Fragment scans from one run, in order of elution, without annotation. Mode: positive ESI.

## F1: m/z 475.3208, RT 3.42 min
(231.1219,24)
(291.1079,21)
(293.1339,24)
(295.1193,33)
(449.0947,24)
(460.2189,20)
(475.3253,999)

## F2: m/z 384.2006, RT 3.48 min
(156.1368,44)
(157.1373,39)
(166.0836,34)
(177.1167,89)
(178.1218,78)
(181.0845,43)
(183.1492,126)
(184.1461,42)
(188.0837,63)
(205.1308,999)
(206.1346,55)
(221.1384,43)
(240.1124,43)
(251.1630,28)
(295.1923,34)
(313.2075,30)
(334.0393,43)
(351.7036,43)
(381.1974,36)
(381.7001,75)
(384.2054,210)

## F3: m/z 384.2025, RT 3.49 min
(111.0779,46)
(133.0840,66)
(146.0943,53)
(156.1368,102)
(162.9755,59)
(177.1154,89)
(178.1202,56)
(183.1514,203)
(184.1532,37)
(189.0915,56)
(197.0837,37)
(205.1302,999)
(206.1342,43)
(208.1286,63)
(243.1483,62)
(313.2107,72)
(324.8416,54)
(360.2552,72)
(373.2186,38)
(373.7112,42)
(381.1876,41)
(382.2308,36)
(384.2022,303)

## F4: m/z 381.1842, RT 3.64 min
(156.1391,162)
(183.1485,999)
(184.1481,85)
(209.0564,77)
(249.1092,63)
(251.0892,70)
(253.1039,80)
(331.2268,59)
(379.1725,55)

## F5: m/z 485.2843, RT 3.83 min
(147.1140,347)
(161.0666,371)
(193.0896,275)
(227.1377,299)
(247.1325,245)
(313.1538,263)
(319.2392,353)
(412.2847,526)
(413.2671,437)
(430.2960,712)
(431.2970,245)
(448.3056,413)
(465.1765,347)
(466.3126,700)
(467.3160,449)
(467.7666,365)
(470.2892,281)
(475.2377,413)
(483.3511,227)
(485.2877,999)

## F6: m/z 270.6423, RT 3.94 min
(99.0498,237)
(108.9965,316)
(113.0598,260)
(122.0754,242)
(141.0957,265)
(160.0713,293)
(163.1509,195)
(164.0844,279)
(169.0826,279)
(183.1228,265)
(185.1268,223)
(220.1738,270)
(231.1340,251)
(244.1327,321)
(249.9195,288)
(254.2072,242)
(262.1457,999)
(268.1509,177)

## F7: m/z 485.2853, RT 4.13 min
(147.0803,125)
(158.0798,188)
(159.1136,169)
(161.1322,113)
(199.1462,234)
(227.1417,330)
(229.1550,163)
(248.1260,113)
(318.2107,115)
(319.2409,230)
(320.2388,225)
(337.2551,772)
(338.2567,204)
(355.2641,135)
(412.2834,780)
(413.2681,596)
(414.2938,129)
(430.2979,555)
(431.2916,273)
(432.2720,160)
(448.3056,492)
(449.3091,269)
(466.3119,895)
(467.3160,152)
(468.3140,181)
(470.2837,140)
(483.2881,117)
(485.2878,999)

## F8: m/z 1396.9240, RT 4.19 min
(337.2532,30)
(412.2832,370)
(413.2889,87)
(414.2928,21)
(430.2951,601)
(431.2988,266)
(432.3020,44)
(448.3065,469)
(449.3103,155)
(450.3101,33)
(466.3162,999)
(467.3178,380)
(468.3204,71)
(931.6229,685)
(932.6274,481)
(933.6339,136)
(934.6334,44)
(1396.9360,79)

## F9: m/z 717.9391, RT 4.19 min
(199.1436,42)
(213.1612,36)
(227.1452,43)
(227.1807,38)
(253.1986,39)
(304.1964,43)
(337.2528,239)
(338.2517,124)
(412.2844,672)
(413.2869,133)
(414.2905,67)
(430.2944,301)
(431.2957,59)
(432.2889,35)
(448.3078,101)
(449.3117,47)
(466.1464,34)
(466.3170,394)
(467.3213,116)
(468.3217,63)
(474.2569,36)
(485.2902,69)
(488.2996,98)
(504.2627,999)
(505.2675,449)
(508.2488,35)
(522.2742,186)
(717.9432,481)

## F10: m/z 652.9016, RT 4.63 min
(100.1110,555)
(146.1119,240)
(156.1023,327)
(170.1179,444)
(198.1102,333)
(213.1159,364)
(235.7742,364)
(268.1789,691)
(284.1919,370)
(311.1941,542)
(333.6966,376)
(341.7159,518)
(343.2200,999)
(437.1899,493)
(438.2076,401)
(438.2923,481)
(514.3430,308)
(533.7083,382)
(538.7559,351)
(568.3706,253)
(596.8620,265)
(623.1949,382)
(636.3881,259)
(639.3799,382)
(644.4113,518)
(644.9119,271)
(645.4205,826)
(649.4321,278)

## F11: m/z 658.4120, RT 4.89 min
(100.1118,146)
(146.1272,48)
(168.1017,44)
(198.1149,75)
(318.1410,53)
(343.2209,137)
(344.2252,72)
(437.1944,104)
(480.2476,32)
(531.3023,73)
(532.3256,34)
(549.3302,44)
(555.8920,58)
(558.8925,56)
(589.3407,38)
(590.3646,51)
(623.1809,32)
(627.9955,60)
(639.3875,39)
(639.8856,39)
(652.9186,51)
(655.4006,999)
(655.9044,650)
(656.4086,306)
(658.4181,105)

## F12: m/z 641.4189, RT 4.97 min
(100.1109,713)
(101.1144,177)
(183.1473,237)
(184.0970,271)
(216.1235,236)
(268.1783,216)
(284.1905,212)
(308.1974,234)
(311.1951,448)
(343.2221,366)
(376.2197,148)
(438.2953,177)
(440.7894,433)
(441.2909,382)
(504.3358,151)
(504.8373,166)
(535.3474,223)
(540.3673,152)
(555.8718,404)
(556.3723,285)
(567.3754,334)
(576.8636,148)
(592.8798,999)
(593.3842,532)
(593.8851,153)
(628.3980,456)
(628.8986,390)
(629.4012,203)

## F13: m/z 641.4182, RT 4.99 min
(100.1111,582)
(101.1149,106)
(199.1438,104)
(268.1786,125)
(308.2000,180)
(311.1963,185)
(314.2056,104)
(325.7077,148)
(343.2221,147)
(408.2483,115)
(438.3007,211)
(440.7921,463)
(441.2939,235)
(504.3399,311)
(504.8421,124)
(535.3459,160)
(555.8740,264)
(556.3760,173)
(567.3723,269)
(576.8660,190)
(577.3669,133)
(592.8786,999)
(593.3816,507)
(593.8801,172)
(628.3974,547)
(628.9015,536)
(629.4008,215)
(641.4198,139)

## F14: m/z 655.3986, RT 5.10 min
(100.1111,219)
(101.1117,69)
(126.0594,54)
(128.1063,56)
(146.1157,67)
(156.1424,58)
(163.1235,54)
(166.0843,93)
(170.1179,65)
(228.1475,59)
(343.2232,90)
(437.1998,72)
(438.1787,74)
(457.3131,59)
(524.3135,51)
(549.3235,67)
(550.6901,55)
(585.8696,54)
(592.8854,71)
(596.8657,51)
(597.3655,90)
(606.3745,63)
(628.4116,87)
(628.8781,80)
(644.4145,99)
(644.9130,121)
(645.4067,94)
(655.4027,999)

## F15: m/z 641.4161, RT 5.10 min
(100.1117,818)
(184.0983,282)
(198.1140,207)
(199.1454,157)
(211.1404,174)
(268.1754,173)
(284.1917,273)
(308.1946,293)
(311.1950,209)
(343.2209,261)
(376.2200,264)
(438.2948,156)
(440.7906,583)
(441.2939,266)
(504.3392,214)
(535.3478,179)
(555.8679,245)
(556.3741,229)
(567.3703,430)
(576.8705,289)
(577.3732,297)
(592.8796,999)
(593.3795,618)
(593.8868,282)
(606.3794,227)
(628.4015,473)
(628.9032,291)
(629.4006,321)

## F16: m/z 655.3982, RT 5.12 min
(100.1118,530)
(170.1173,47)
(198.1079,66)
(243.1668,43)
(284.1924,90)
(291.9730,41)
(311.2012,99)
(312.2005,66)
(315.2318,55)
(343.2278,217)
(344.2324,73)
(375.7826,49)
(439.3063,47)
(442.3225,43)
(540.3223,44)
(555.3265,46)
(567.3804,55)
(593.3777,49)
(596.8705,42)
(597.3569,55)
(600.8780,75)
(612.8851,55)
(628.3961,52)
(644.4152,75)
(644.9136,79)
(652.4159,43)
(653.2945,67)
(655.4037,999)

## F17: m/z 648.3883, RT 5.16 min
(100.1121,361)
(101.1143,149)
(156.1032,197)
(325.7102,135)
(326.2088,146)
(343.2266,119)
(344.2260,216)
(438.2933,150)
(440.7923,134)
(441.2955,243)
(441.7922,135)
(535.3566,120)
(556.8763,186)
(567.3776,119)
(568.3824,123)
(592.8791,148)
(593.3861,623)
(593.8855,358)
(594.3801,140)
(628.4044,132)
(628.8999,320)
(629.4047,167)
(630.4137,118)
(644.4089,346)
(644.9124,999)
(645.4152,675)
(645.9200,273)
(648.3937,118)

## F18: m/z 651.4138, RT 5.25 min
(100.1107,957)
(146.1193,313)
(156.1456,166)
(170.1137,281)
(183.1487,170)
(198.1127,375)
(295.2037,140)
(308.1893,144)
(329.2092,144)
(341.7231,189)
(343.2212,372)
(344.2209,160)
(383.1583,196)
(492.8220,212)
(535.3451,206)
(593.8755,264)
(601.3748,209)
(613.2060,189)
(628.3945,157)
(628.8976,150)
(629.4032,261)
(644.4083,999)
(644.9135,522)
(645.4043,503)
(645.9106,124)
(648.4061,467)
(648.8960,382)
(649.4010,594)

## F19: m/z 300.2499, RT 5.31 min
(121.1005,106)
(135.1121,58)
(139.1072,94)
(219.2095,45)
(237.2212,178)
(238.2268,59)
(254.2472,73)
(255.2334,182)
(258.2492,71)
(282.2434,999)
(283.2415,142)

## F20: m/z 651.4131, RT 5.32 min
(100.1115,999)
(146.1156,267)
(170.1180,324)
(184.0956,294)
(243.1668,240)
(308.1906,297)
(311.1946,286)
(325.7064,359)
(332.7065,229)
(343.2183,484)
(352.1587,263)
(424.7735,233)
(438.2996,259)
(445.8684,255)
(448.8129,229)
(592.8741,328)
(593.8757,339)
(606.3802,267)
(623.1645,263)
(628.4033,328)
(628.9102,500)
(633.1649,225)
(644.4160,595)
(644.9089,404)
(645.4085,652)
(648.3944,732)
(648.6116,225)
(648.9021,317)

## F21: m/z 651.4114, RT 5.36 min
(100.1112,999)
(101.1147,180)
(105.0710,154)
(128.1040,318)
(157.1680,190)
(162.1233,183)
(198.1084,235)
(216.1281,157)
(291.1951,190)
(302.7065,202)
(305.1857,183)
(325.7102,533)
(343.2188,514)
(408.2701,257)
(428.0421,186)
(499.2936,235)
(588.3412,209)
(592.8731,250)
(596.7456,186)
(596.8596,418)
(597.3556,273)
(601.3846,299)
(628.3987,411)
(644.4079,604)
(644.9117,318)
(645.4072,212)
(648.3964,466)
(648.8922,373)

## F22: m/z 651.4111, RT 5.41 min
(99.0496,133)
(100.1111,999)
(146.1138,187)
(156.0976,174)
(159.1112,135)
(198.1125,160)
(199.1498,217)
(343.2247,334)
(346.0641,135)
(368.2332,142)
(396.1490,158)
(438.2907,203)
(447.8017,174)
(555.8654,183)
(567.3714,149)
(592.8774,160)
(593.3768,144)
(596.8574,208)
(601.3943,293)
(628.8895,174)
(629.4113,174)
(644.4086,716)
(644.9097,373)
(645.4193,325)
(645.9303,135)
(648.3911,732)
(648.8950,300)
(651.4180,220)

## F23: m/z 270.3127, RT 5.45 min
(156.1726,103)
(158.1898,416)
(159.1953,42)
(171.1025,65)
(185.1237,56)
(230.0801,63)
(270.3154,999)

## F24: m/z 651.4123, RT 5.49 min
(100.1116,999)
(101.1157,214)
(117.8463,149)
(170.1131,212)
(184.0950,124)
(284.1972,159)
(315.2234,247)
(337.1032,174)
(343.2147,187)
(344.2216,179)
(377.2260,144)
(408.2647,124)
(427.3022,149)
(438.2972,121)
(456.8092,220)
(555.2885,131)
(592.8854,174)
(593.8784,151)
(596.8602,305)
(600.1324,172)
(628.3885,172)
(637.4009,232)
(644.4117,346)
(644.9135,373)
(645.4166,368)
(645.9274,230)
(648.3969,124)
(651.4114,156)

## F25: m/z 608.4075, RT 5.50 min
(265.0856,52)
(308.1570,50)
(335.1368,35)
(381.2566,44)
(401.1808,52)
(462.0107,37)
(535.0698,52)
(576.3807,130)
(578.4025,192)
(579.4050,44)
(608.4143,999)

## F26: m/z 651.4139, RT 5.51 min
(100.1110,999)
(198.1128,212)
(284.1791,276)
(295.1956,224)
(326.2160,200)
(343.2216,547)
(344.2277,312)
(438.3059,404)
(491.2874,244)
(499.3076,268)
(499.8011,236)
(531.3087,228)
(535.3427,256)
(562.9768,252)
(592.3916,280)
(592.8726,368)
(593.3759,224)
(596.8830,244)
(600.8601,232)
(628.3975,248)
(628.8972,208)
(635.4190,228)
(644.4098,591)
(644.9074,212)
(648.3995,352)
(648.8870,280)
(649.4021,523)
(651.4195,352)

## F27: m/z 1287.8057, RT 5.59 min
(100.1126,495)
(101.1136,54)
(126.0560,50)
(156.1030,50)
(198.1132,52)
(228.1585,109)
(293.1894,48)
(308.1963,444)
(309.2000,79)
(311.1972,254)
(312.2016,63)
(315.2273,74)
(343.2227,451)
(344.2280,97)
(438.2968,688)
(439.2992,223)
(441.3019,61)
(535.3489,999)
(536.3511,402)
(537.3521,93)
(567.3745,684)
(568.3771,245)
(569.3802,79)
(650.4149,75)
(651.4188,46)
(671.4156,70)
(1185.7499,61)
(1287.8179,587)

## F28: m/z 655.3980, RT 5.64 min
(100.1117,879)
(101.1147,108)
(146.1175,104)
(156.1054,80)
(156.1323,84)
(170.1176,114)
(184.0936,83)
(198.1128,132)
(218.0734,102)
(229.1550,94)
(311.1885,71)
(315.2291,165)
(326.2158,145)
(343.2197,210)
(392.7233,78)
(394.1172,79)
(535.3409,91)
(549.8316,95)
(567.3623,70)
(593.3746,80)
(596.8602,166)
(597.8530,99)
(640.5928,61)
(644.4100,147)
(644.9164,116)
(645.3985,85)
(645.9028,77)
(655.4018,999)

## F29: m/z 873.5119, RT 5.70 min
(251.1205,73)
(317.1398,172)
(317.1949,64)
(335.1555,576)
(336.1537,190)
(337.1487,59)
(353.1643,339)
(354.1689,57)
(483.1772,54)
(539.2636,126)
(540.2830,110)
(595.3303,999)
(596.3305,406)
(597.3431,119)
(598.3397,89)
(599.3072,74)
(613.3593,79)
(873.5031,61)

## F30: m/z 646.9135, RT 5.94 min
(100.1112,266)
(216.1215,82)
(268.1748,102)
(284.1919,170)
(284.6902,103)
(308.1944,139)
(311.1942,146)
(325.7081,161)
(343.2222,188)
(438.2972,90)
(440.7885,216)
(441.2868,92)
(535.3459,102)
(555.8721,126)
(556.3742,81)
(567.3732,140)
(576.8699,110)
(577.3812,76)
(592.8778,383)
(593.3843,303)
(593.8853,148)
(594.3818,103)
(628.3931,281)
(628.8990,204)
(629.4026,145)
(644.4146,636)
(644.9117,999)
(645.4107,262)

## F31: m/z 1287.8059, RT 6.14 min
(100.1123,401)
(126.0536,51)
(194.1213,39)
(228.1561,82)
(293.1862,60)
(296.2002,38)
(308.1962,399)
(309.1979,160)
(311.1958,242)
(312.1992,85)
(315.2286,71)
(343.2230,463)
(344.2275,70)
(390.2351,54)
(438.2956,833)
(439.2974,237)
(440.2980,54)
(470.3224,43)
(535.3481,999)
(536.3493,380)
(537.3493,51)
(567.3757,539)
(568.3761,260)
(569.3818,72)
(650.4171,70)
(651.4093,45)
(721.4567,36)
(1287.8123,331)

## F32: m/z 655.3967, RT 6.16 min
(100.1116,463)
(101.1146,39)
(166.0893,44)
(184.1389,41)
(268.1790,38)
(311.1959,91)
(325.7095,61)
(326.2147,44)
(343.2213,150)
(393.2102,41)
(438.2932,54)
(440.7958,38)
(448.3036,52)
(460.7950,44)
(540.8177,41)
(560.3326,35)
(592.8877,45)
(593.3781,61)
(596.8597,68)
(597.3562,41)
(600.3895,38)
(601.3692,34)
(628.3946,47)
(637.3862,50)
(644.4107,97)
(644.9095,42)
(651.9341,79)
(655.4031,999)

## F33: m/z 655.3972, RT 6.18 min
(100.1115,500)
(137.0592,48)
(166.0852,39)
(170.1129,73)
(211.1448,51)
(243.1600,39)
(251.1775,49)
(284.1859,66)
(285.0583,49)
(308.1991,39)
(311.1998,64)
(315.2238,42)
(326.7121,44)
(334.7068,46)
(335.1344,49)
(343.2209,60)
(349.7223,49)
(405.2824,48)
(499.3122,49)
(500.3171,51)
(502.3020,40)
(592.8695,45)
(596.8602,75)
(628.3971,71)
(639.3886,43)
(644.4105,136)
(644.9203,105)
(655.4022,999)

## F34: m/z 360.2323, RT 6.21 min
(46.0201,46)
(105.0699,55)
(107.0832,31)
(117.0713,36)
(129.0673,35)
(131.0850,36)
(139.0488,32)
(140.0507,39)
(148.1090,36)
(151.0557,30)
(152.0519,126)
(153.0558,31)
(166.0656,30)
(171.1182,95)
(178.0701,30)
(181.0876,90)
(208.1486,49)
(229.1039,49)
(247.1434,58)
(260.1450,33)
(286.9955,46)
(295.1900,43)
(296.0996,45)
(328.2082,58)
(329.2140,74)
(360.2363,999)

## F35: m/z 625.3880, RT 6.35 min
(371.1613,57)
(622.3308,56)
(623.3068,53)
(625.3885,999)

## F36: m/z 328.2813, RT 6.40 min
(111.0829,52)
(251.9093,64)
(265.2490,109)
(280.0836,64)
(282.2763,72)
(283.2693,48)
(285.2818,95)
(310.2746,999)
(311.2781,113)
(312.2761,56)
(326.2105,54)

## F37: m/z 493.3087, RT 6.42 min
(155.0709,49)
(184.0681,67)
(229.0407,66)
(276.1591,70)
(403.1650,54)
(453.2920,55)
(469.1616,66)
(491.3667,47)
(493.3098,999)

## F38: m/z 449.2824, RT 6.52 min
(100.1086,54)
(121.9580,91)
(127.0340,71)
(145.0543,101)
(156.0745,64)
(182.0695,83)
(184.0987,79)
(186.0846,116)
(264.1219,83)
(323.2955,87)
(337.1679,77)
(337.2462,83)
(341.7241,86)
(371.2132,90)
(394.1299,93)
(449.2879,999)

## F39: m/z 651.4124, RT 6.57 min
(100.1118,999)
(146.1172,80)
(156.1428,72)
(183.1440,81)
(184.0945,85)
(198.1124,145)
(268.1718,79)
(311.1945,228)
(315.2262,107)
(325.7112,143)
(343.2217,284)
(344.2250,109)
(389.2526,83)
(438.2974,197)
(441.2998,91)
(535.3456,112)
(567.3777,91)
(592.8776,124)
(593.3741,136)
(596.8532,86)
(628.3936,73)
(635.4222,75)
(644.4052,364)
(644.9134,197)
(645.4156,191)
(648.3917,206)
(648.8983,126)
(651.4169,158)

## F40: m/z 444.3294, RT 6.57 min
(100.1110,521)
(140.0680,542)
(146.1172,446)
(158.1158,616)
(184.1010,754)
(284.1949,999)
(299.1981,712)
(366.1606,616)
(393.1114,616)
(407.2129,404)
(414.2393,584)
(414.9117,680)
(427.3025,807)

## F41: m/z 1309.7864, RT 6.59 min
(1224.7404,107)
(1224.8391,54)
(1225.7445,60)
(1307.4165,50)
(1309.7953,999)

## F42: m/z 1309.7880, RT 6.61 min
(1224.7551,68)
(1225.7410,65)
(1226.7493,67)
(1309.7975,999)

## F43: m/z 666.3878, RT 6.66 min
(100.1118,143)
(101.1143,70)
(147.0877,84)
(166.0828,81)
(199.1131,80)
(278.2283,56)
(343.2234,66)
(475.2558,78)
(544.7945,55)
(558.0615,78)
(560.3113,145)
(605.3356,55)
(625.3380,81)
(663.3878,999)
(663.8881,533)
(664.3910,458)
(664.4680,222)
(664.8875,71)
(666.3919,450)

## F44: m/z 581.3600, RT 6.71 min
(200.1031,803)
(214.1385,999)
(425.3089,745)

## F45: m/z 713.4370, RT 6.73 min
(100.1094,64)
(312.6700,38)
(331.1847,50)
(355.2071,48)
(442.9420,49)
(493.7105,38)
(583.5667,36)
(663.3953,37)
(663.8733,26)
(664.3994,27)
(689.2433,42)
(691.8932,27)
(693.4604,29)
(709.4758,27)
(711.4552,27)
(713.4406,999)

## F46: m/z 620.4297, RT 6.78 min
(109.0629,162)
(133.0864,190)
(187.1548,138)
(233.1875,221)
(234.1915,205)
(277.2141,157)
(603.4073,369)
(620.4383,999)

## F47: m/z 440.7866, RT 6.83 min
(100.1114,999)
(146.1164,401)
(150.0889,209)
(159.0086,192)
(182.1157,234)
(184.1018,310)
(198.1130,412)
(212.1264,262)
(251.0955,217)
(284.1902,420)
(295.2037,189)
(320.1673,358)
(332.1815,313)
(338.1689,183)
(365.2108,203)
(414.2340,217)
(419.1969,260)
(421.2232,260)
(432.2528,437)
(437.9417,336)
(439.2341,217)

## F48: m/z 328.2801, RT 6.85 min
(125.0966,66)
(139.1119,42)
(165.1663,55)
(247.2429,47)
(265.2552,115)
(266.2550,74)
(282.2822,63)
(283.2418,35)
(283.2645,99)
(284.2652,55)
(285.2711,32)
(310.2726,999)
(311.2771,226)
(312.2806,34)

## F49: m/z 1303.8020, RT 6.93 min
(166.0891,163)
(171.8449,220)
(224.1482,186)
(244.1604,224)
(295.1982,156)
(307.1855,505)
(308.2024,209)
(309.2003,167)
(325.2127,171)
(343.2239,156)
(344.2266,167)
(357.2360,190)
(358.2428,179)
(393.2330,179)
(394.2360,171)
(438.2948,163)
(439.2956,330)
(452.3102,296)
(453.3371,235)
(523.3215,292)
(535.3470,444)
(549.3596,270)
(567.3685,198)
(568.3761,160)
(1224.7615,513)
(1225.7498,346)
(1301.8381,372)
(1303.8198,999)

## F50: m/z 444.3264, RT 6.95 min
(100.1122,999)
(101.1137,195)
(146.1161,243)
(165.0915,200)
(170.1169,326)
(181.1313,270)
(182.1181,238)
(184.0959,313)
(202.0721,262)
(211.0760,203)
(219.0804,288)
(233.1921,200)
(268.1301,192)
(268.1752,262)
(280.0937,254)
(284.1902,246)
(284.6958,297)
(311.1983,288)
(315.1819,823)
(316.1787,275)
(343.2185,299)
(376.2165,203)
(408.2427,248)
(414.2381,302)
(427.3065,846)
(428.3091,385)
(429.3027,251)
(444.3218,307)

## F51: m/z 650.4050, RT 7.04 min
(100.1121,999)
(162.1097,215)
(183.1503,153)
(284.1884,146)
(308.1945,331)
(311.1929,237)
(325.7078,498)
(326.2110,186)
(333.7073,225)
(341.7228,168)
(343.2224,295)
(438.2954,216)
(440.7923,260)
(448.7910,170)
(531.3137,143)
(555.8704,146)
(567.3723,186)
(592.8780,201)
(593.3833,159)
(596.8629,238)
(628.3950,323)
(628.9035,326)
(636.4058,206)
(636.8946,215)
(644.4102,894)
(644.9118,710)
(645.4157,323)
(645.9177,162)

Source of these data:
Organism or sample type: Cyanobacteria
Acquired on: maXis
Preparation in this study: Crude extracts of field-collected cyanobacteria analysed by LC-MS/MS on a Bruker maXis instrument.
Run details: material: field-collected marine cyanobacteria crude extract; method: maXis LC-MS/MS
Data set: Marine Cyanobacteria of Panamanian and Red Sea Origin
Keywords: cyanobacteria
